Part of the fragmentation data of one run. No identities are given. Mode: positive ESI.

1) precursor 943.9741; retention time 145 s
177.0227=0.608, 346.9745=0.554, 365.1053=1.000, 487.1816=0.554, 550.5574=0.554, 577.2458=0.527, 655.8914=0.486, 701.8004=0.541, 711.3926=0.608, 729.6158=0.649, 766.1469=0.486, 781.0335=0.500, 845.0618=0.514, 849.8246=0.514

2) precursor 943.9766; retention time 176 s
395.9819=0.050, 439.7958=0.049, 574.0984=0.045, 701.1937=0.044, 738.4320=0.071, 761.7790=0.069, 820.5242=0.058, 833.5231=0.044, 893.4758=0.069, 924.9531=0.045, 943.9888=1.000

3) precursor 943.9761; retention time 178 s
186.0488=0.684, 196.1039=0.790, 210.0513=0.667, 315.1083=0.614, 469.5042=0.930, 621.3495=0.737, 697.6674=0.737, 738.8166=0.772, 759.7373=0.614, 774.4891=0.667, 821.6882=1.000, 829.6436=0.614, 866.9221=0.649, 889.5125=0.790, 922.0262=0.754

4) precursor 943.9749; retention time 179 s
143.0080=0.571, 218.7591=0.453, 496.0297=1.000, 672.7691=0.429, 710.9731=0.631, 788.1864=0.583, 825.6238=0.441, 848.7166=0.441, 935.4738=0.417

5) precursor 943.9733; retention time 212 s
625.7130=0.057, 652.3787=0.104, 733.6317=0.065, 808.6234=0.057, 878.6702=0.089, 942.4323=0.054, 943.9869=1.000

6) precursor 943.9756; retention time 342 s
152.9382=0.084, 232.1068=0.104, 312.1155=0.099, 325.1216=0.104, 328.1217=0.117, 343.1624=0.110, 413.2851=0.104, 437.9320=0.088, 438.0944=0.119, 491.0726=0.097, 531.2499=0.079, 537.8074=0.093, 582.2296=0.084, 603.6655=0.084, 604.1937=0.110, 613.3279=0.079, 640.2598=0.088, 685.6902=0.082, 709.2067=0.088, 756.4159=0.139, 785.6456=0.082, 827.4202=0.086, 829.3508=0.084, 842.7947=0.099, 904.1810=0.095, 922.3157=0.099, 943.9879=1.000

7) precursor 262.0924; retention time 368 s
49.9877=0.085, 53.0083=0.083, 94.0245=0.081, 113.0607=0.102, 120.0788=0.086, 129.1032=0.086, 130.0819=0.096, 131.1561=0.083, 133.0388=0.096, 143.1151=0.209, 149.0350=0.090, 157.1340=0.100, 162.1104=0.085, 169.0766=0.086, 170.1264=0.086, 175.0553=0.092, 180.9610=0.098, 182.0873=0.109, 188.1014=0.094, 189.1100=0.081, 194.0467=0.086, 196.1067=0.092, 205.1160=0.083, 207.1134=0.081, 208.8730=0.085, 217.0744=0.156, 218.0707=0.085, 219.0892=0.085, 222.1220=0.079, 228.1786=0.094, 233.0904=0.115, 237.2016=0.098, 243.1336=0.083, 249.1504=0.145, 250.0875=0.094, 262.0958=1.000

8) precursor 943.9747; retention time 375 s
145.0409=0.704, 184.0615=0.907, 205.1276=0.722, 259.0844=0.963, 329.1829=0.704, 369.2168=0.722, 397.2112=0.759, 405.0803=0.796, 441.1790=0.667, 457.6895=0.648, 490.1783=0.815, 510.2583=0.648, 528.1905=0.704, 529.3256=0.722, 550.7025=0.796, 555.1112=0.685, 599.5897=0.667, 616.2551=0.667, 618.2875=0.667, 669.2276=0.815, 733.7188=0.722, 747.7108=0.870, 756.4496=0.704, 761.3241=0.852, 777.1063=0.722, 779.1273=0.685, 808.4149=0.926, 826.3338=1.000, 829.6270=0.722, 839.0786=0.944, 842.8882=0.815, 859.2217=0.759, 881.8777=0.870, 885.7298=0.741, 932.4878=0.704, 940.9675=0.741

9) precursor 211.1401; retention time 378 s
48.0452=0.056, 110.0588=0.085, 110.0838=0.080, 112.0303=0.088, 114.0917=0.060, 125.0427=0.073, 130.0848=0.076, 138.0546=0.063, 138.1252=0.076, 146.9909=0.056, 153.0613=0.076, 154.0694=0.093, 155.0700=0.108, 155.0898=0.065, 159.0686=0.060, 169.0508=0.077, 175.1186=0.073, 179.8810=0.070, 181.0307=0.082, 183.1524=0.247, 184.1441=0.093, 189.0690=0.080, 193.9221=0.063, 194.1161=0.063, 208.9019=0.082, 211.1429=1.000

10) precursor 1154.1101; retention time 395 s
229.1030=0.061, 231.1048=0.104, 233.0514=0.064, 263.0822=0.069, 322.0608=0.066, 365.1150=0.090, 367.1129=0.082, 557.2382=0.066, 578.2803=0.073, 732.4532=0.087, 774.8229=0.073, 787.1042=0.061, 842.3518=0.082, 870.4786=0.076, 871.3303=0.089, 873.4290=0.078, 880.2422=0.061, 906.0215=0.061, 912.0585=0.087, 943.9911=1.000, 944.9870=0.220, 945.9730=0.050, 1010.3018=0.071, 1022.1669=0.078, 1052.5911=0.064, 1061.1647=0.078, 1149.7040=0.069, 1152.4253=0.075

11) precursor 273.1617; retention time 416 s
84.1194=0.427, 102.0559=0.305, 116.0732=0.405, 121.8517=0.344, 133.9266=0.351, 140.0424=0.298, 157.0892=0.443, 158.1037=0.305, 158.9627=1.000, 166.0851=0.336, 170.0669=0.328, 187.0711=0.443, 195.9619=0.313, 213.9288=0.389, 218.8034=0.550, 225.0687=0.397, 229.9380=0.313, 230.0980=0.305, 230.7960=0.550, 232.0612=0.405, 233.0299=0.351, 235.0548=0.351, 238.8816=0.328, 244.0373=0.328, 247.1284=0.458, 249.9084=0.305, 253.1123=0.382, 258.0027=0.374, 259.1741=0.313, 259.9726=0.336, 263.1512=0.389, 265.1165=0.321, 271.1531=0.672

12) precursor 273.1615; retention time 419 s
62.0551=0.273, 120.0807=0.293, 129.1060=0.327, 138.0230=0.353, 140.0719=0.367, 160.8232=0.300, 160.9620=0.407, 172.1210=0.387, 175.1266=0.313, 185.1324=0.287, 203.8866=0.307, 203.9178=0.373, 211.9422=0.293, 213.0767=0.367, 216.1236=0.340, 228.9763=0.293, 229.0998=0.267, 229.1208=0.287, 229.1811=0.333, 232.0647=0.327, 235.1128=0.313, 244.1430=0.520, 254.0980=0.267, 254.9458=0.313, 255.8884=0.480, 260.2005=0.287, 260.7916=0.340, 269.1373=0.293, 271.1497=1.000

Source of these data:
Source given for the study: Microbial and fungal isolates from lichen
MS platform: maXis
Preparation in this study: Agar plugs extracted with 4:1 ethyl acetate-methanol plus 0.1% TFA, sonicated, dried, resuspended in acetonitrile; UHPLC Kinetex C18 with water/acetonitrile formic acid gradient, maXis Q-TOF, ESI positive, data-dependent MS/MS.
Run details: material: agar culture extract
Dataset: Lichen isolates
MassIVE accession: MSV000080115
